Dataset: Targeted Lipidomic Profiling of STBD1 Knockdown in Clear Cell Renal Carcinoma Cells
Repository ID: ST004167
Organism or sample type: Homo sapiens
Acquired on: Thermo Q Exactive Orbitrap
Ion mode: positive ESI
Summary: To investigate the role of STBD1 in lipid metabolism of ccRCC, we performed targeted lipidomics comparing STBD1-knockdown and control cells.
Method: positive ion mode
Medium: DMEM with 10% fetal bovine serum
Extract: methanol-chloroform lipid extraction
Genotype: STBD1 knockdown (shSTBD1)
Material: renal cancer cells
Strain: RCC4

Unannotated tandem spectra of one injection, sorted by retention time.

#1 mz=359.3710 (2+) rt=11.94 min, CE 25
**STRONG, over 50%** 337.8501
**MEDIUM, 15 to 50%** 338.3509
**WEAK, up to 15%** 97.4842; 145.0453; 287.6980; 298.5720; 344.8578; 350.8581; 359.3698; 426.8062; 447.4178; 530.4117; 545.8308

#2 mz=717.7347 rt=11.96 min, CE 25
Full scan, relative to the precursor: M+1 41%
**STRONG, over 50%** 125.1077; 593.6351
**WEAK, up to 15%** 84.0815; 196.1445; 522.5964; 674.6920; 717.7348

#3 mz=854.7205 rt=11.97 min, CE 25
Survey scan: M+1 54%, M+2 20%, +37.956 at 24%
**STRONG, over 50%** 264.2686
**MEDIUM, 15 to 50%** 184.0738; 630.6198
**WEAK, up to 15%** 92.0557; 104.9926; 162.9560; 252.2695; 264.2463; 264.2975; 282.2792; 600.6055; 612.6063; 614.6236; 792.6751

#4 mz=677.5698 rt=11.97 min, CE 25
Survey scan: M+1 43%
**STRONG, over 50%** 677.5695
**WEAK, up to 15%** 213.2155; 509.4547; 514.4763

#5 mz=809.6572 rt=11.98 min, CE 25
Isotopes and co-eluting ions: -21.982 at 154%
**STRONG, over 50%** 809.6577
**WEAK, up to 15%** 86.0973; 89.9561; 89.9623; 146.9823; 184.0735; 264.2685; 417.3397; 626.5886; 750.5809

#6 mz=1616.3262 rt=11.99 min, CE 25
**STRONG, over 50%** 806.6483; 807.6516; 832.6637; 833.6671
**WEAK, up to 15%** 89.6278; 89.7393; 92.5185; 92.6299; 97.4794

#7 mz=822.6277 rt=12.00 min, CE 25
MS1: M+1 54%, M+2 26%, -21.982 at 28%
**STRONG, over 50%** 822.6207
**MEDIUM, 15 to 50%** 120.9666; 164.0085; 184.0735; 681.5809
**WEAK, up to 15%** 81.0707; 86.0974; 97.1016; 146.9819; 185.0778; 264.2693; 265.2530; 441.2388; 584.7783; 659.5999; 696.7632; 763.5682; 779.5533

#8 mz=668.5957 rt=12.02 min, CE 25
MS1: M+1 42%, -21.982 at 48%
**STRONG, over 50%** 668.5958
**WEAK, up to 15%** 167.1455

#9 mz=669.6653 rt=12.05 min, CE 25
**STRONG, over 50%** 148.0758; 522.5972

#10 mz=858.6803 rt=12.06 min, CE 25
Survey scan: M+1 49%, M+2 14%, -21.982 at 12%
**STRONG, over 50%** 858.6793
**WEAK, up to 15%** 87.9642; 123.8490; 184.0731; 224.0255; 244.2694; 425.0886; 499.0912; 560.2651; 579.1805; 579.2617; 705.5609; 749.8906; 790.5392; 830.3268

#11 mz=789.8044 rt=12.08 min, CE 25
**STRONG, over 50%** 184.0735
**MEDIUM, 15 to 50%** 789.8035
**WEAK, up to 15%** 86.0971; 185.0771

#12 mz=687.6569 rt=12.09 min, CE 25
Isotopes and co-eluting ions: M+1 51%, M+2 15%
**STRONG, over 50%** 687.6560
**MEDIUM, 15 to 50%** 166.0667; 522.5972
**WEAK, up to 15%** 83.0852; 95.9499; 169.8156; 190.2085; 210.2507; 237.8647; 362.1289; 446.4852; 579.1727; 579.2522; 645.3653; 651.1747

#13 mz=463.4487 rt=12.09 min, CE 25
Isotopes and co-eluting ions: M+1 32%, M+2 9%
**STRONG, over 50%** 463.4484
**WEAK, up to 15%** 167.9401; 292.2358; 313.1636; 407.3882; 432.4138

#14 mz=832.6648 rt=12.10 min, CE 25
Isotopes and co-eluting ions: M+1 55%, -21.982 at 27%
**STRONG, over 50%** 832.6638
**WEAK, up to 15%** 184.0732; 208.1610

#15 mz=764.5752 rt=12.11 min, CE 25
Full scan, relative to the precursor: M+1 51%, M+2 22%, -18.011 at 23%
**STRONG, over 50%** 102.1283
**WEAK, up to 15%** 184.0732

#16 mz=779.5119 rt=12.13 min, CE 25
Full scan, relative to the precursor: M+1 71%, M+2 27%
**STRONG, over 50%** 779.5104
**WEAK, up to 15%** 314.1125; 522.7182; 655.6221

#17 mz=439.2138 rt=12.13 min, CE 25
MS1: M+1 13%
**STRONG, over 50%** 102.1282
**MEDIUM, 15 to 50%** 88.1127
**WEAK, up to 15%** 188.9511; 249.9667

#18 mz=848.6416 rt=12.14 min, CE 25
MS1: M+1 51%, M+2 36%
**STRONG, over 50%** 848.6407
**MEDIUM, 15 to 50%** 164.0089; 184.0736
**WEAK, up to 15%** 86.0969; 106.0457; 120.9665; 224.8503; 245.1169; 258.2005; 301.1343; 663.6183; 685.6112; 707.5925; 805.5643

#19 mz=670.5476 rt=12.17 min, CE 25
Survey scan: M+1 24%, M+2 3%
**STRONG, over 50%** 79.0593; 176.0223; 385.2743; 386.2770; 574.6957; 579.1357; 579.2242

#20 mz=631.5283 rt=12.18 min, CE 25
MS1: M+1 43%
**STRONG, over 50%** 631.5279
**WEAK, up to 15%** 83.8745; 226.1554; 262.2531; 263.2566; 264.2666; 265.2724; 281.2664; 313.2753; 339.1288; 342.9794; 353.3067; 383.2025; 613.6073

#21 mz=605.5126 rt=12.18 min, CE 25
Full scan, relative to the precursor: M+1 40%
**STRONG, over 50%** 605.5106
**WEAK, up to 15%** 85.1016; 109.1014; 209.0116; 315.2668

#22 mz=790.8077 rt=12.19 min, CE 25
**STRONG, over 50%** 184.0735
**MEDIUM, 15 to 50%** 790.8063
**WEAK, up to 15%** 86.0971; 185.0770; 207.1609; 225.1714; 566.6439; 605.5537

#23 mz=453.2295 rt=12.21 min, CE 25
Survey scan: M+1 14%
**STRONG, over 50%** 102.1283
**WEAK, up to 15%** 211.2158

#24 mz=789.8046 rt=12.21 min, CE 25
**STRONG, over 50%** 184.0735
**MEDIUM, 15 to 50%** 789.8033
**WEAK, up to 15%** 86.0971; 123.0919; 125.0002; 185.0769; 207.1603; 208.1445; 225.1711; 565.6387; 715.7180

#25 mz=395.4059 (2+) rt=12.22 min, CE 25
**STRONG, over 50%** 386.8928; 395.4055
**MEDIUM, 15 to 50%** 387.3929
**WEAK, up to 15%** 97.4821; 114.4742; 158.6945; 166.8899; 337.8496; 374.8257; 375.2713; 579.1481; 579.2362

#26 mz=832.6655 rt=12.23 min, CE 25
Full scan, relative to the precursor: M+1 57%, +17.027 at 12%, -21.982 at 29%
**STRONG, over 50%** 832.6639
**WEAK, up to 15%** 85.8695; 103.1334; 184.0735; 185.0772; 194.0120; 208.1693; 299.0619; 355.0711; 385.2756; 406.9523; 578.9173; 593.7234; 718.5200; 827.1166

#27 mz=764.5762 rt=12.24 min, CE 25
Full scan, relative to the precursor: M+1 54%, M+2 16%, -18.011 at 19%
**STRONG, over 50%** 102.1283
**WEAK, up to 15%** 184.0735; 568.8895

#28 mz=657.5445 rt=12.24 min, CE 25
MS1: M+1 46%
**STRONG, over 50%** 657.5425
**WEAK, up to 15%** 230.2681; 296.0830; 385.4099; 387.0872; 394.7484; 500.5006; 646.0587

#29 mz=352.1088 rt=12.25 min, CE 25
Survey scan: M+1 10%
**STRONG, over 50%** 102.1283
**WEAK, up to 15%** 75.1588; 84.4930; 96.6596; 97.4835; 240.7185

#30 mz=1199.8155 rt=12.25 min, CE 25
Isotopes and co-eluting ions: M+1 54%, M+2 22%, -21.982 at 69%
**STRONG, over 50%** 1199.8137
**WEAK, up to 15%** 86.0970; 191.2078; 200.9449; 252.1076; 579.1938; 739.3645; 849.5984; 996.7336

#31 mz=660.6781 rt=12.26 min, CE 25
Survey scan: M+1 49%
**STRONG, over 50%** 660.6776
**MEDIUM, 15 to 50%** 139.0868
**WEAK, up to 15%** 111.0923; 165.1730; 296.3314; 474.9160; 520.5864; 522.5978; 534.5966; 591.6192

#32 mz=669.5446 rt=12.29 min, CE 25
**STRONG, over 50%** 311.2960; 312.2986; 384.3836; 385.3861; 669.5522
**WEAK, up to 15%** 76.0021; 106.0538; 107.9603; 545.0963

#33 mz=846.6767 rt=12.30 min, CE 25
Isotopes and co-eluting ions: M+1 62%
**STRONG, over 50%** 184.0736
**MEDIUM, 15 to 50%** 846.6802
**WEAK, up to 15%** 86.0972; 661.6147

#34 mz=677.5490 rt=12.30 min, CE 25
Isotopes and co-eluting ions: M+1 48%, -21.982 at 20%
**STRONG, over 50%** 677.5488
**WEAK, up to 15%** 117.0572; 659.6830

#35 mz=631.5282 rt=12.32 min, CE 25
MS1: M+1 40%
**STRONG, over 50%** 631.5242
**WEAK, up to 15%** 85.0094; 86.0444; 262.2536; 334.3724; 525.2560; 551.3527; 584.0157

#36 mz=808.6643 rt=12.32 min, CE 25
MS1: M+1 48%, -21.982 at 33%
**STRONG, over 50%** 808.6642
**WEAK, up to 15%** 184.0734; 202.1614

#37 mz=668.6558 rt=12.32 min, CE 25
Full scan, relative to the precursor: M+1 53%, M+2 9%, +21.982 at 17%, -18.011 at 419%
**STRONG, over 50%** 668.6522
**MEDIUM, 15 to 50%** 311.2945; 384.3841
**WEAK, up to 15%** 183.0405; 280.2951; 280.7335; 496.3457; 606.6169

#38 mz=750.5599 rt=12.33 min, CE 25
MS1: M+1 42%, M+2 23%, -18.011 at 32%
**STRONG, over 50%** 88.1128
**MEDIUM, 15 to 50%** 184.0734
**WEAK, up to 15%** 185.0765; 208.1845; 237.8673; 271.0330; 474.0399; 579.1186; 579.2032; 585.6567

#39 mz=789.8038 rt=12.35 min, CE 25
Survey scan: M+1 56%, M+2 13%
**STRONG, over 50%** 184.0735; 789.8032
**MEDIUM, 15 to 50%** 207.1605
**WEAK, up to 15%** 84.0811; 86.0970; 123.0918; 185.0773; 194.1292; 208.1446; 225.1708; 268.2140; 522.5994; 548.6157; 565.6407; 607.6251; 609.6306; 715.7190

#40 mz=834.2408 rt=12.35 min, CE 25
**STRONG, over 50%** 239.0950; 299.0617; 355.0699; 356.0709; 357.0686
**MEDIUM, 15 to 50%** 91.0579; 149.0455; 167.0556; 221.0846; 225.0429; 240.0958; 241.0923; 285.0091; 300.0622; 301.0602; 359.0293; 361.0256
**WEAK, up to 15%** 360.0294

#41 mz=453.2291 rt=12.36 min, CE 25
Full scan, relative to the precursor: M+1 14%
**STRONG, over 50%** 102.1283
**WEAK, up to 15%** 97.4785; 97.4840; 137.1907; 260.4109; 264.9771; 282.4750

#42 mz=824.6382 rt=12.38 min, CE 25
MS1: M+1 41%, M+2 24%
**STRONG, over 50%** 824.6386
**WEAK, up to 15%** 86.0972; 146.9823; 184.0740; 264.2693; 324.7820; 641.6033; 645.5062; 765.5923

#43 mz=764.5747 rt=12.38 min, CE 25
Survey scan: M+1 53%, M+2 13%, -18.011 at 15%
**STRONG, over 50%** 102.1283
**WEAK, up to 15%** 184.0736

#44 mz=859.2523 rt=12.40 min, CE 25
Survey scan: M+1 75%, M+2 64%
**STRONG, over 50%** 184.0735
**MEDIUM, 15 to 50%** 125.1501; 230.9679; 239.9550; 548.6139

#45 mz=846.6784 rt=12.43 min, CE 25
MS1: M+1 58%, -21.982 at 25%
**STRONG, over 50%** 846.6799
**MEDIUM, 15 to 50%** 184.0735
**WEAK, up to 15%** 86.0972; 94.0692; 94.0760; 646.1636; 661.6110

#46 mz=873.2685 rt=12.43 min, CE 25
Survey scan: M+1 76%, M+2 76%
**STRONG, over 50%** 97.4807
**MEDIUM, 15 to 50%** 266.4385; 266.4725; 577.4615; 732.6010

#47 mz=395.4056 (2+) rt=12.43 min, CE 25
**STRONG, over 50%** 386.8921; 395.4058
**MEDIUM, 15 to 50%** 387.3943
**WEAK, up to 15%** 97.4821; 104.9828; 139.6118; 303.7940; 337.8511; 358.3678; 732.7375

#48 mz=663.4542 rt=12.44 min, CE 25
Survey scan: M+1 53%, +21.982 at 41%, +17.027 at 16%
**STRONG, over 50%** 495.2664; 551.3284
**MEDIUM, 15 to 50%** 439.2036; 607.3906
**WEAK, up to 15%** 163.8412; 264.2706; 268.7372; 285.0648; 495.1939; 515.2517; 519.4273; 563.1286; 571.2505; 600.2776; 663.4529

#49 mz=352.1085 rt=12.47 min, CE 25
**STRONG, over 50%** 102.1283
**WEAK, up to 15%** 189.0396; 317.6580; 318.3966; 341.8171

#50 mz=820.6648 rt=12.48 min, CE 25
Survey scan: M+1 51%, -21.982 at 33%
**STRONG, over 50%** 820.6640
**WEAK, up to 15%** 184.0733; 205.1709

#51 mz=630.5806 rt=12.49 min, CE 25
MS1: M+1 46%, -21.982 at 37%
**STRONG, over 50%** 630.5799
**WEAK, up to 15%** 77.7166; 97.4781; 97.4850; 229.2744

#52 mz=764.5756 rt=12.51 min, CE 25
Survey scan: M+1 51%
**STRONG, over 50%** 102.1283
**WEAK, up to 15%** 184.0742

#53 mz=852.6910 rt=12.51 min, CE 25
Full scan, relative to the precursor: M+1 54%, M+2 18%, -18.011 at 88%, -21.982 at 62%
**STRONG, over 50%** 852.6907
**WEAK, up to 15%** 86.0973; 184.0735; 213.1757; 711.6322

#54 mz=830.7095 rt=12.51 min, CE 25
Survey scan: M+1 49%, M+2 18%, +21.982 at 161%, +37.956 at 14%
**STRONG, over 50%** 184.0735; 650.6456
**MEDIUM, 15 to 50%** 264.2693; 282.2798; 300.2897; 668.6557
**WEAK, up to 15%** 85.1015; 87.9524; 185.0761; 265.2526; 293.8542; 318.3002; 368.3889; 632.6339

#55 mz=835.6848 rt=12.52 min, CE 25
**STRONG, over 50%** 835.6829
**WEAK, up to 15%** 91.0581; 125.1079; 167.0558; 184.0741; 239.0965; 240.0959; 241.0931; 285.0104; 299.0631; 301.0604; 302.0623; 355.0710; 356.0724; 357.0712; 358.0670; 652.6002; 776.5894

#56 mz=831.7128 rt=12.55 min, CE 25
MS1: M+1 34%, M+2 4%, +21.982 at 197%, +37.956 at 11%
**STRONG, over 50%** 184.0737; 299.0621; 355.0700; 651.6488
**MEDIUM, 15 to 50%** 167.0559; 239.0954; 282.2785; 283.2824; 285.0091; 300.2914; 359.0273; 669.6553
**WEAK, up to 15%** 91.0578; 221.0851; 264.2690; 301.2930; 318.2988; 415.0369

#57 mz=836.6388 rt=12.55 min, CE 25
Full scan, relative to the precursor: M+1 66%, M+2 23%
**STRONG, over 50%** 836.6423
**MEDIUM, 15 to 50%** 184.0737
**WEAK, up to 15%** 77.9221; 86.0973; 92.9595; 120.9662; 146.9819; 164.0085; 301.0608; 346.1733; 357.0669; 557.1643; 578.9431; 604.4749; 653.5985; 662.8867; 695.5922; 777.5892

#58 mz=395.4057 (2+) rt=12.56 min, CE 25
**STRONG, over 50%** 386.8925; 395.4058
**MEDIUM, 15 to 50%** 387.3940
**WEAK, up to 15%** 93.6286; 97.4794; 97.4862; 119.8548; 123.0920; 124.9713; 192.7890; 212.1401; 230.4414; 337.8500; 338.3501; 358.3616; 522.5969; 565.6409; 732.7407

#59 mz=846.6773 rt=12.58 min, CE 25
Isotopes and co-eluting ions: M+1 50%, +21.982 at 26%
**STRONG, over 50%** 184.0736
**MEDIUM, 15 to 50%** 846.6794
**WEAK, up to 15%** 86.0971; 94.0752; 124.9999; 579.1220; 661.6086

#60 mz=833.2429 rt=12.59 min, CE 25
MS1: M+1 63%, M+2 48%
**STRONG, over 50%** 239.0950; 299.0621; 355.0693; 356.0710
**MEDIUM, 15 to 50%** 91.0582; 167.0563; 225.0422; 240.0965; 285.0108; 300.0634; 359.0281; 415.0355; 416.0375
**WEAK, up to 15%** 221.0842; 281.0522; 286.0130; 536.1885; 753.9315
